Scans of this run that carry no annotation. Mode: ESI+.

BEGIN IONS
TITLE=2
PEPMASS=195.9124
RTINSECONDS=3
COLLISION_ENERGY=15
120.022 87
120.953 89
153.913 37
154.935 76
162.900 82
176.050 63
183.047 92
189.156 100
END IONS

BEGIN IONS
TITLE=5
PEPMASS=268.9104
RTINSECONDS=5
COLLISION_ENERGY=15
128.872 44
132.904 65
133.911 87
139.885 46
149.906 49
150.914 44
151.924 54
166.934 100
180.920 39
192.870 36
194.909 96
199.930 39
211.024 75
216.937 70
230.153 46
END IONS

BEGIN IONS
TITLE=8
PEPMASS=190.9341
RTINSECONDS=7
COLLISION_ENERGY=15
111.047 37
121.836 40
124.955 38
132.903 37
135.045 52
135.071 33
144.989 100
146.100 33
151.010 98
157.190 30
157.998 67
168.921 44
178.207 37
END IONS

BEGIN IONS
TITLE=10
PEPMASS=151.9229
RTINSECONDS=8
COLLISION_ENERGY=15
138.728 100
END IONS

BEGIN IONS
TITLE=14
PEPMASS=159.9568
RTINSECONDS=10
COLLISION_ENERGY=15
106.145 46
113.966 60
117.945 34
121.068 36
131.133 100
137.981 86
156.201 34
END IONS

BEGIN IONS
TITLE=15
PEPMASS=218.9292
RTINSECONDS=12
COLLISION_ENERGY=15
115.055 41
118.920 54
119.971 49
132.905 27
140.934 56
141.070 100
151.925 25
152.061 44
170.087 64
END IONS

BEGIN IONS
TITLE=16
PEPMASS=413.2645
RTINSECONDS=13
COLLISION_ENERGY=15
249.838 100
273.842 89
285.088 85
295.697 78
369.830 59
396.794 63
413.270 81
END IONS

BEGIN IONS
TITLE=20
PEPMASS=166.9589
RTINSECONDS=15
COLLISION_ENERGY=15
104.052 100
111.554 82
115.506 33
122.477 51
128.223 31
130.815 35
133.934 73
135.078 31
153.279 33
158.465 35
END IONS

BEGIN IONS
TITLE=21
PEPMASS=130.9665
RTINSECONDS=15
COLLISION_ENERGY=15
124.915 100
END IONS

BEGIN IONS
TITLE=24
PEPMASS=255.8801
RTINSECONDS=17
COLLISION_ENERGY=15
132.901 31
133.911 35
134.910 20
141.924 27
150.912 38
150.916 43
150.938 35
151.922 27
152.129 43
167.914 26
167.920 50
168.925 37
180.921 84
184.944 22
189.054 24
195.908 23
195.915 24
198.931 100
END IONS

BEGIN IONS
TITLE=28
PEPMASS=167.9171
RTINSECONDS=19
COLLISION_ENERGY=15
110.018 76
131.044 100
134.154 71
152.063 44
END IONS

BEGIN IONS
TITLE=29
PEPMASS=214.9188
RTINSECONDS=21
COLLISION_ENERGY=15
120.510 60
138.963 100
180.983 76
END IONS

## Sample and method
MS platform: Waters SYNAPT G2-S
